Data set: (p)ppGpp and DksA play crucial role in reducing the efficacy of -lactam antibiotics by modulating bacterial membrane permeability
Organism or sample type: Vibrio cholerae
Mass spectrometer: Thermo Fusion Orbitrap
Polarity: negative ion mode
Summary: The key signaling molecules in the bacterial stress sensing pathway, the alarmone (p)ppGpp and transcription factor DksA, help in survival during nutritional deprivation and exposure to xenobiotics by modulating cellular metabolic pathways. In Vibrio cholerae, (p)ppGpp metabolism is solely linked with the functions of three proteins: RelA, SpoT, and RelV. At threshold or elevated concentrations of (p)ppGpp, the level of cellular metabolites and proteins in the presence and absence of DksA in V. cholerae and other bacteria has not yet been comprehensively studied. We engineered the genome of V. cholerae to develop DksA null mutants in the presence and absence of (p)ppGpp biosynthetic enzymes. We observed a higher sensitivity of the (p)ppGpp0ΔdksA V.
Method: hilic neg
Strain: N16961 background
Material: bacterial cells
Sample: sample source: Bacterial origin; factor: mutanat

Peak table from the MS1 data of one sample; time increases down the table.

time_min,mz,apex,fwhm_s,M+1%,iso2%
2.09,728.672,1.4e4,21,-,-
2.09,889.511,1.4e4,7,-,-
2.09,513.996,1.4e4,20,-,-
2.09,501.654,1.4e4,23,-,-
2.09,300.984,1.3e4,20,-,-
2.09,274.483,1.3e4,9,-,-
2.09,110.917,1.3e4,21,-,-
2.09,846.980,1.3e4,34,-,-
2.09,661.994,1.3e4,20,-,-
2.09,929.008,1.2e4,20,-,-
2.09,945.344,1.2e4,21,-,-
2.09,930.762,1.1e4,25,76,-
2.09,568.997,1.1e4,20,-,-
2.09,604.997,1.1e4,11,-,-
2.09,487.494,1.1e4,16,-,-
2.09,352.989,1.1e4,18,-,-
2.09,304.978,1.1e4,18,-,-
2.09,818.342,1.0e4,21,-,-
2.09,596.497,1.0e4,23,-,-
2.09,543.493,9.8e3,9,-,-
2.09,428.985,9.2e3,21,-,-
2.09,924.348,9.0e3,20,-,-
2.09,252.974,8.9e3,16,-,-
2.09,291.210,7.9e3,14,-,-
2.12,980.680,4.5e4,20,-,-
2.12,980.014,4.3e4,23,-,-
2.12,979.349,4.0e4,21,-,-
2.12,500.322,3.8e4,18,-,-
2.12,327.486,3.7e4,14,-,-
2.12,730.003,3.4e4,16,-,-
2.12,978.683,3.2e4,20,44,-
2.12,766.004,3.1e4,20,-,-
2.12,692.670,3.0e4,23,-,-
2.12,675.668,2.6e4,9,-,-
2.12,872.676,2.6e4,18,-,-
2.12,765.338,2.5e4,23,-,-
2.12,676.334,2.5e4,23,-,-
2.12,978.017,2.4e4,25,-,-
2.12,874.008,2.3e4,20,-,-
2.12,801.340,2.3e4,18,-,-
2.12,516.659,2.3e4,20,75,-
2.12,199.970,2.1e4,21,-,-
2.12,730.669,2.1e4,20,-,-
2.12,678.331,2.1e4,23,-,-
2.12,491.488,2.1e4,20,-,-
2.12,218.941,2.1e4,20,-,-
2.12,729.337,2.0e4,18,-,-
2.12,445.988,2.0e4,21,-,-
2.12,357.982,2.0e4,18,-,-
2.12,692.005,1.9e4,20,-,-
2.12,515.327,1.9e4,18,-,-
2.12,875.339,1.8e4,14,-,-
2.12,657.335,1.6e4,20,-,-
2.12,275.481,1.5e4,21,-,-
2.12,679.663,1.5e4,21,-,-
2.12,570.993,1.4e4,23,-,-
2.12,446.653,1.4e4,23,-,-
2.12,447.319,1.4e4,16,-,-
2.12,819.673,1.4e4,18,-,-
2.12,976.686,1.3e4,18,-,-
2.12,220.938,1.3e4,20,-,-
2.12,781.009,1.3e4,18,-,-
2.12,846.314,1.2e4,32,-,-
2.12,728.005,1.1e4,25,-,-
2.12,876.006,1.1e4,25,-,-
2.12,366.250,1.1e4,32,-,-
2.12,703.641,1.0e4,14,-,-
2.12,428.320,1.0e4,23,-,-
2.12,413.981,9.5e3,12,-,-
2.12,624.663,8.8e3,11,-,-
2.12,841.502,8.7e3,16,-,-
2.15,159.066,1.7e4,23,-,-
2.15,318.061,1.6e4,9,-,-
2.15,787.000,1.4e4,28,-,-
2.15,841.741,1.2e4,30,144,-
2.15,282.085,1.1e4,9,-,-
2.18,129.019,3.6e4,11,-,-
2.18,216.906,2.0e4,37,-,-
2.18,173.082,1.9e4,20,-,-
2.18,214.908,1.4e4,37,-,-
2.18,127.017,1.1e4,14,-,-
2.18,181.014,9.4e3,14,-,-
2.18,215.129,7.6e3,7,-,-
2.18,185.009,7.4e3,11,-,-
2.21,410.222,5.1e4,7,-,-
2.21,115.040,4.4e4,23,-,-
2.21,473.218,4.4e4,12,-,-
2.21,128.035,4.3e4,20,-,-
2.21,102.019,4.3e4,16,-,-
2.21,393.278,3.8e4,23,-,-
2.21,88.004,3.5e4,14,-,-
2.21,98.025,3.5e4,48,-,-
2.21,112.985,3.2e4,27,-,-
2.21,73.029,2.9e4,14,-,-
2.21,719.488,2.7e4,14,40,-
2.21,112.040,2.2e4,12,-,-
2.21,265.148,2.1e4,11,-,-
2.21,339.200,2.1e4,20,-,-
2.21,144.066,1.9e4,21,-,-
2.21,424.247,1.7e4,12,-,-
